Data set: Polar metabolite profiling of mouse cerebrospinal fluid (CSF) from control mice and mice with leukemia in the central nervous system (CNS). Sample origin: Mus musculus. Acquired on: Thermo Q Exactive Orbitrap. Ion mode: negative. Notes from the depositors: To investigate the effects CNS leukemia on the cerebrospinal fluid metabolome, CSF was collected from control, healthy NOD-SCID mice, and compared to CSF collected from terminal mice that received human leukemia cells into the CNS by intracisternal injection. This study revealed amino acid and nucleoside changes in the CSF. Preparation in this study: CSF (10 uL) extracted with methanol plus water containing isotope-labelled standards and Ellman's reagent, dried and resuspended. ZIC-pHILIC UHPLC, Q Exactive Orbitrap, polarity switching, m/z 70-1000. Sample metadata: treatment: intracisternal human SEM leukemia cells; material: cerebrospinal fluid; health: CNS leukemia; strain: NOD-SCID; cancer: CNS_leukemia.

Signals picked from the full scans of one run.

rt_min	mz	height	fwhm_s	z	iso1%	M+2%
0.10	135.030	1.1e7	10	-	-	-
0.23	105.019	1.3e7	13	-	-	-
0.33	135.030	1.1e7	7	-	-	-
0.40	135.030	9.7e6	7	-	-	-
0.55	135.030	9.5e6	6	-	-	-
0.75	105.019	1.2e7	9	-	-	-
0.75	135.030	1.0e7	10	-	-	-
0.75	94.981	6.2e6	15	-	-	-
0.88	105.019	1.1e7	19	-	-	-
1.36	135.030	9.1e6	10	-	-	-
1.46	105.019	1.1e7	15	-	-	-
1.57	94.981	6.3e6	29	-	-	-
1.60	105.019	1.1e7	14	-	-	-
1.73	298.943	1.3e8	7	-	-	-
1.73	435.958	6.7e6	8	-	-	-
1.76	299.947	6.1e6	6	-	-	-
1.78	374.246	1.0e7	17	1	26	-
1.79	297.153	3.4e7	11	1	14	4
1.79	311.169	2.7e7	11	1	18	5
1.79	381.012	1.3e7	13	-	-	-
1.79	425.004	9.5e6	15	-	-	-
1.79	155.993	8.7e6	6	-	-	-
1.81	847.006	1.8e8	13	-	-	-
1.81	849.004	4.5e7	13	1	32	12
1.81	721.160	1.2e7	11	1	37	21
1.81	735.176	9.5e6	11	1	48	17
1.81	422.967	7.2e6	13	-	-	-
1.84	422.997	1.2e9	13	1	19	8
1.84	379.007	8.8e8	12	1	17	8
1.84	226.018	3.6e8	12	1	9	4
1.84	153.997	2.0e8	14	1	7	-
1.84	333.014	8.0e7	12	1	14	16
1.84	848.009	7.2e7	13	-	-	-
1.84	242.013	6.2e7	12	1	11	-
1.84	350.976	5.5e7	12	1	13	11
1.84	306.986	5.2e7	12	1	10	9
1.84	454.969	1.6e7	14	-	-	-
1.84	265.029	1.3e7	11	-	-	-
1.84	332.006	1.2e7	12	-	-	-
1.84	364.985	1.1e7	12	-	-	-
1.84	349.009	1.0e7	13	-	-	-
1.84	152.989	8.9e6	14	-	-	-
1.84	347.035	8.5e6	11	-	-	-
1.84	94.114	7.0e6	9	-	-	-
1.84	275.980	6.6e6	8	-	-	-
1.86	293.176	8.8e6	11	1	24	-
1.87	274.003	7.2e6	7	-	-	-
1.92	547.963	5.4e7	12	1	26	38
1.92	135.030	7.9e6	11	-	-	-
2.00	157.123	1.2e7	10	1	10	-
2.00	346.051	7.7e6	11	1	16	-
2.05	135.030	8.0e6	11	-	-	-
2.08	143.108	9.2e6	10	1	8	-
2.10	161.036	2.1e7	8	1	8	-
2.10	214.018	1.6e7	8	1	8	4
2.10	258.008	1.0e7	5	-	-	-
2.10	184.020	6.9e6	8	1	9	4
2.13	129.092	1.1e7	8	-	-	-
2.16	207.059	1.3e7	10	1	10	14
2.16	348.103	1.2e7	5	1	15	3
2.26	153.023	1.3e7	8	-	-	-
2.34	105.019	1.0e7	43	-	-	-
2.34	94.981	6.7e6	18	-	-	-
2.37	237.052	2.6e7	30	1	11	-
2.37	475.111	1.1e7	26	1	22	-
2.45	165.067	2.5e7	32	1	8	-
2.48	121.041	1.8e7	18	1	7	-
2.48	147.057	8.9e6	14	1	8	-
2.50	135.057	2.3e8	32	1	8	-
2.50	149.036	1.4e7	27	-	-	-
2.53	461.042	1.4e7	25	-	-	-
2.56	121.041	1.9e7	10	-	-	-
2.58	113.024	6.3e6	13	-	-	-
2.72	150.002	2.1e7	80	-	-	-
2.74	83.014	1.0e7	6	-	-	-
2.80	394.966	3.9e7	3	1	14	8
2.85	94.981	6.9e6	32	-	-	-
2.88	170.001	6.3e6	16	1	9	33
2.96	178.992	1.9e8	80	1	7	4
2.96	148.994	1.1e8	78	1	7	5
2.96	446.972	8.1e7	53	1	18	8
2.96	222.982	7.6e7	62	-	-	-
2.96	193.008	6.8e7	84	1	9	-
2.96	120.999	3.2e7	73	1	6	4
2.96	122.007	1.5e7	61	-	-	-
2.96	164.989	8.5e6	80	-	-	-
2.96	147.020	6.9e6	80	-	-	-
2.98	100.040	1.5e7	10	-	-	-
3.09	227.020	9.9e6	14	1	13	-
3.14	121.030	1.3e7	19	-	-	-
3.16	394.966	1.2e7	3	1	16	8
3.22	197.987	3.6e7	22	-	-	-
3.25	94.981	6.7e6	13	-	-	-
3.30	117.056	7.9e6	24	-	-	-
3.36	135.030	2.0e7	13	-	-	-
3.38	152.989	1.8e7	10	-	-	-
3.38	381.970	1.0e7	25	-	-	-
3.38	89.024	9.9e6	8	-	-	-
3.43	117.019	9.4e6	14	-	-	-
3.45	460.905	1.2e7	32	-	-	-
3.46	458.910	7.3e7	31	-	-	-
3.46	166.999	7.7e6	19	-	-	-
3.51	410.961	1.8e7	16	-	-	-
3.51	124.991	1.3e7	10	-	-	-
3.51	459.913	1.3e7	31	-	-	-
3.51	110.991	7.5e6	11	-	-	-
3.51	94.981	6.4e6	11	-	-	-
3.59	426.938	4.8e8	35	1	17	13
3.59	365.975	1.4e7	26	1	14	-
3.62	122.991	1.3e7	14	-	-	-
3.67	520.964	1.6e7	14	1	19	-
3.70	292.965	2.1e7	43	-	-	-
3.70	338.958	1.8e7	38	1	14	-
3.70	123.056	6.6e6	32	-	-	-
3.73	185.965	6.6e6	55	-	-	-
3.75	186.957	8.7e6	49	-	-	-
3.78	129.019	1.9e8	13	-	-	-
3.78	111.009	2.5e7	14	-	-	-
3.78	101.024	2.2e7	14	-	-	-
3.78	382.948	1.0e7	40	1	13	-
3.78	73.029	7.7e6	11	-	-	-
3.80	130.023	9.7e6	14	-	-	-
3.83	99.009	2.2e7	9	-	-	-
3.83	822.913	1.3e7	65	-	-	-
3.86	110.991	2.5e7	13	-	-	-
3.86	228.951	2.2e7	40	-	-	-
3.88	184.961	9.5e7	59	-	-	-
3.88	139.989	7.4e6	11	-	-	-
3.91	154.963	4.0e7	57	-	-	-
3.94	126.968	1.5e7	30	-	-	-
3.94	117.019	1.4e7	11	-	-	-
3.94	124.994	9.6e6	24	-	-	-
3.94	153.992	6.6e6	14	-	-	-
4.02	126.968	1.2e7	32	-	-	-
4.04	139.989	1.4e7	10	-	-	-
4.09	153.992	9.4e6	25	-	-	-
4.20	110.991	3.9e7	13	-	-	-
4.28	107.991	1.7e7	128	-	-	-
4.31	139.989	2.0e7	17	-	-	-
4.33	153.993	1.1e7	14	-	-	-
4.44	122.991	6.3e7	54	1	8	-
4.44	110.991	4.7e7	13	-	-	-
4.46	257.963	8.0e6	108	-	-	-
4.52	139.989	2.3e7	11	-	-	-
4.54	211.025	8.0e6	11	-	-	-
4.57	273.976	5.6e7	109	-	-	-
4.60	152.989	2.3e8	124	-	-	-
4.60	200.018	2.3e7	113	-	-	-
4.60	154.985	1.3e7	117	-	-	-
4.60	124.994	1.3e7	108	-	-	-
4.65	129.019	7.4e6	21	-	-	-
4.68	139.989	2.4e7	8	-	-	-
4.68	244.973	7.1e6	71	-	-	-
4.70	233.982	1.2e7	89	-	-	-
4.70	274.980	8.3e6	93	-	-	-
4.73	110.991	4.4e7	16	-	-	-
4.73	205.987	1.4e7	105	-	-	-
4.75	196.979	9.8e7	87	-	-	-
4.78	140.982	1.8e7	57	-	-	-
4.78	304.978	8.3e6	59	-	-	-
4.83	155.993	3.0e7	109	-	-	-
4.83	139.989	2.5e7	14	-	-	-
4.83	174.984	1.3e7	44	-	-	-
4.83	171.988	9.9e6	114	-	-	-
4.86	197.481	1.3e7	32	-	-	-
4.86	229.959	8.7e6	90	-	-	-
4.86	153.992	8.2e6	14	-	-	-
4.91	122.991	6.5e7	57	-	-	-
4.91	260.987	2.8e7	107	-	-	-
4.91	199.010	1.7e7	111	-	-	-
4.91	153.992	9.1e6	11	-	-	-
4.91	277.975	6.5e6	101	-	-	-
4.99	303.975	5.0e7	109	-	-	-
4.99	232.974	2.0e7	103	-	-	-
4.99	257.971	1.7e7	21	-	-	-
4.99	309.985	9.3e6	98	-	-	-
5.05	350.976	3.7e8	109	1	15	-
5.05	153.992	8.3e6	8	-	-	-
5.05	394.924	6.4e6	92	-	-	-
5.07	352.981	6.6e6	100	-	-	-
5.10	153.992	9.4e6	17	-	-	-
5.10	203.995	9.3e6	105	-	-	-
5.12	170.995	1.2e7	109	-	-	-
5.15	259.977	2.6e8	111	-	-	-
5.15	231.990	2.7e7	106	-	-	-
5.15	231.982	2.6e7	108	-	-	-
5.15	148.994	6.3e6	29	-	-	-
5.17	229.987	2.7e8	111	-	-	-
5.18	155.000	4.5e7	111	1	5	-
5.18	260.981	3.4e7	108	-	-	-
5.18	140.982	2.0e7	14	-	-	-
5.18	257.967	2.0e7	111	-	-	-
5.18	106.996	1.3e7	109	-	-	-
5.18	199.983	1.1e7	108	-	-	-
5.20	123.999	1.1e7	103	-	-	-
5.23	172.023	9.1e6	109	-	-	-
5.23	258.000	7.9e6	76	-	-	-
5.23	204.979	7.0e6	100	-	-	-
5.23	201.992	6.2e6	97	-	-	-
5.26	258.985	3.8e8	111	-	-	-
5.26	138.020	2.7e7	78	-	-	-
5.26	301.011	1.0e7	94	-	-	-
5.26	217.987	6.8e6	111	-	-	-
5.26	245.982	6.5e6	25	-	-	-
5.28	394.987	1.8e7	88	-	-	-
5.28	257.993	1.4e7	92	-	-	-
5.28	395.000	1.0e7	90	-	-	-
5.28	110.991	4.7e7	14	-	-	-
5.31	138.986	3.9e8	92	-	-	-
5.31	307.989	9.2e7	108	-	-	-
5.31	394.993	2.8e7	115	-	-	-
5.31	257.996	2.1e7	105	-	-	-
5.31	140.982	1.8e7	33	-	-	-
5.31	198.990	1.5e7	109	-	-	-
5.31	216.979	7.0e6	100	-	-	-
5.36	260.993	3.4e7	105	-	-	-
5.39	153.992	8.0e6	13	-	-	-
5.39	215.995	7.4e6	103	-	-	-
5.42	197.987	1.9e8	114	-	-	-
5.42	139.989	2.4e7	14	-	-	-
5.42	147.030	1.7e7	19	-	-	-
5.42	242.982	1.7e7	97	-	-	-
5.44	261.980	2.9e7	109	-	-	-
5.44	213.992	1.9e7	100	-	-	-
5.44	398.968	8.7e6	75	-	-	-
5.44	135.986	8.1e6	113	-	-	-
5.47	277.996	1.1e7	72	-	-	-
5.47	153.992	9.3e6	13	-	-	-
5.49	257.982	2.8e9	111	-	-	-
5.49	306.986	7.3e8	109	-	-	-
5.49	153.997	5.9e8	109	-	-	-
5.49	275.980	6.8e7	107	-	-	-
5.49	308.981	6.6e7	108	-	-	-
5.49	397.964	5.9e7	117	-	-	-
5.49	230.990	3.2e7	106	-	-	-
5.49	227.005	1.9e7	99	-	-	-
5.49	321.985	1.3e7	78	-	-	-
5.49	308.991	1.0e7	97	-	-	-
5.49	261.996	6.3e6	86	-	-	-
5.51	259.984	3.1e8	109	-	-	-
5.52	138.986	3.5e8	19	-	-	-
5.52	352.971	3.6e7	109	-	-	-
5.52	185.969	6.3e6	128	-	-	-
5.54	398.956	8.0e6	25	-	-	-
5.55	169.992	1.8e8	111	-	-	-
5.55	394.944	2.8e7	106	-	-	-
5.55	139.989	2.5e7	10	-	-	-
5.55	394.931	1.1e7	111	-	-	-
5.57	197.977	9.3e6	78	-	-	-
5.57	153.992	8.1e6	11	-	-	-
5.60	395.968	7.1e8	119	-	-	-
5.60	276.988	4.4e7	82	-	-	-
5.60	794.939	2.0e7	81	-	-	-
5.60	153.993	7.0e6	14	-	-	-
5.63	394.966	4.2e9	122	-	-	-
5.63	790.942	8.9e8	82	1	34	22
5.63	396.960	3.5e8	119	-	-	-
5.63	87.885	3.4e7	76	-	-	-
5.63	87.883	2.1e7	73	-	-	-
5.63	87.996	1.1e7	79	-	-	-
5.63	98.743	7.3e6	114	-	-	-
5.63	306.967	6.7e6	16	-	-	-
5.65	110.991	4.5e7	29	-	-	-
5.65	138.020	3.0e7	29	-	-	-
5.65	151.981	1.0e7	111	-	-	-
5.65	791.018	6.3e6	48	-	-	-
5.68	230.981	8.7e6	40	-	-	-
5.71	139.989	2.2e7	8	-	-	-
5.71	153.992	6.7e6	13	-	-	-
5.73	228.013	2.8e7	12	-	-	-
5.73	293.052	1.5e7	12	-	-	-
5.73	269.039	1.4e7	26	-	-	-
5.73	272.002	1.3e7	14	-	-	-
5.73	142.015	9.6e6	11	-	-	-
5.75	305.052	8.1e6	16	1	16	-
5.79	89.024	1.1e8	5	-	-	-
5.86	89.024	4.1e8	14	-	-	-
5.89	105.019	1.4e7	16	-	-	-
5.92	90.028	1.5e7	21	-	-	-
5.94	135.030	2.0e7	24	-	-	-
5.97	89.025	4.1e8	6	-	-	-
5.97	147.030	9.6e6	59	-	-	-
6.08	758.970	1.6e7	48	1	36	-
6.10	129.019	8.8e6	36	-	-	-
6.16	275.013	3.3e7	44	-	-	-
6.21	105.019	1.7e7	10	-	-	-
6.23	362.993	5.7e7	42	1	15	-
6.42	89.024	5.0e8	6	-	-	-
6.42	105.019	1.8e7	11	-	-	-
6.45	583.016	6.4e6	33	-	-	-
6.53	187.042	1.6e8	25	1	6	-
6.53	186.046	4.2e7	25	-	-	-
6.53	135.030	1.9e7	11	-	-	-
6.53	145.014	8.8e6	30	-	-	-
6.55	89.024	5.7e8	14	-	-	-
6.58	89.027	8.6e6	19	-	-	-
6.58	129.019	7.7e6	8	-	-	-
6.60	105.019	1.7e7	5	-	-	-
6.63	90.028	2.0e7	14	-	-	-
6.68	261.042	1.7e7	33	-	-	-
6.71	223.082	1.0e7	19	-	-	-
6.76	90.028	1.0e7	6	-	-	-
6.79	89.025	3.3e8	11	-	-	-
6.87	177.041	6.3e6	79	-	-	-
6.98	111.009	7.8e6	8	-	-	-
7.11	89.025	6.2e7	6	-	-	-
7.11	163.025	2.0e7	21	-	-	-
7.11	75.009	1.4e7	14	-	-	-
7.19	75.009	3.9e7	5	-	-	-
7.19	335.043	3.5e7	5	1	12	-
7.19	163.025	3.5e7	8	1	6	-
7.19	334.047	8.9e6	4	-	-	-
7.21	323.062	9.6e6	6	1	12	3
7.21	301.057	6.6e6	7	1	15	-
7.21	173.009	1.9e8	21	1	6	1
7.21	128.035	2.2e7	13	1	5	-
7.21	111.009	1.5e7	17	-	-	-
7.21	291.053	9.1e6	4	1	9	-
7.21	120.999	8.1e6	8	-	-	-
7.21	377.037	7.5e6	4	1	19	-
7.23	364.992	7.2e8	6	1	16	9
7.23	335.063	6.0e7	14	1	15	-
7.23	321.001	1.9e7	6	1	15	9
7.23	235.046	1.8e7	6	1	8	-
7.23	363.038	9.2e6	15	1	18	38
7.24	89.024	1.5e8	13	-	-	-
7.24	119.035	2.9e7	5	1	4	-
7.24	317.019	2.3e7	5	1	12	4
7.24	203.020	1.6e7	16	1	7	-
7.24	520.964	1.6e7	5	1	20	11
7.24	247.027	1.4e7	5	1	6	-
7.24	147.030	9.7e6	38	1	6	-
7.24	490.990	9.4e6	5	1	20	14
7.24	193.035	9.0e6	11	-	-	-
7.24	203.037	7.8e6	6	-	-	-
7.24	165.997	7.0e6	10	-	-	-
7.24	329.019	6.9e6	4	-	-	-
7.24	187.025	6.7e6	11	-	-	-
7.24	207.051	6.5e6	22	1	12	-
7.24	146.046	6.3e6	13	-	-	-
7.27	124.991	2.4e8	6	1	2	5
7.27	159.011	6.2e7	6	1	4	-
7.27	192.052	2.1e7	10	1	7	-
7.27	105.019	2.0e7	45	-	-	-
7.27	101.024	1.9e7	8	-	-	-
7.27	172.025	1.7e7	10	-	-	-
7.27	158.014	1.6e7	5	-	-	-
7.27	217.036	1.5e7	10	1	9	-
7.27	142.999	1.4e7	11	-	-	-
7.27	411.025	8.1e6	5	1	14	-
7.27	127.004	6.8e6	21	-	-	-
7.29	285.025	1.7e7	8	1	15	2
7.29	289.057	8.2e6	10	-	-	-
7.29	231.051	6.3e6	11	1	9	6
7.29	115.004	1.6e7	6	-	-	-
7.29	154.015	1.1e7	14	1	8	-
7.29	245.011	7.8e6	6	1	8	-
7.29	76.012	6.7e6	11	-	-	-
7.31	333.028	7.6e6	6	1	11	5
7.32	75.009	3.0e8	6	-	-	-
7.32	161.009	8.2e7	5	1	5	1
7.32	99.009	3.0e7	10	1	6	-
7.32	331.012	2.1e7	5	1	12	-
7.32	307.067	7.7e6	12	1	12	-
7.35	233.030	1.1e7	10	-	-	-
7.37	115.004	1.3e8	8	1	4	1
7.37	361.023	2.0e7	8	1	13	3
7.40	75.009	1.4e8	8	-	-	-
7.40	191.020	6.5e7	13	1	7	1
7.40	129.019	4.5e7	14	1	5	-
7.40	391.033	2.1e7	7	1	13	-
7.42	383.048	1.2e7	10	-	-	-
7.45	394.966	2.8e8	8	1	15	8
7.45	306.986	2.8e7	4	1	10	9
7.45	257.982	2.1e7	3	1	13	20
7.48	147.030	8.3e6	75	-	-	-
7.50	303.036	7.2e6	15	-	-	-
7.51	135.030	1.8e7	32	-	-	-
7.51	275.041	8.6e6	12	-	-	-
7.53	105.019	8.0e7	6	-	-	-
7.58	293.052	7.4e7	36	1	11	-
7.58	261.062	4.7e7	18	1	11	-
7.58	75.009	3.7e7	17	-	-	-
7.58	171.030	8.5e6	22	-	-	-
7.58	375.075	7.8e6	23	1	16	-
7.58	182.046	6.5e6	16	-	-	-
7.66	105.023	8.3e6	13	-	-	-
7.66	107.024	8.1e6	10	-	-	-
7.69	106.023	3.4e7	24	-	-	-
7.74	219.032	3.9e8	25	1	7	-
7.74	218.036	9.7e7	25	-	-	-
7.74	407.065	1.7e7	28	1	15	4
7.74	253.002	1.3e7	21	-	-	-
7.77	130.015	3.1e7	8	-	-	-
7.77	129.019	1.2e7	19	-	-	-
7.88	394.966	3.6e8	3	1	16	8
7.88	257.982	3.9e7	3	1	15	14
7.88	306.986	2.6e7	3	1	13	10
7.88	305.033	1.5e7	27	-	-	-
7.88	350.976	1.0e7	3	1	16	10
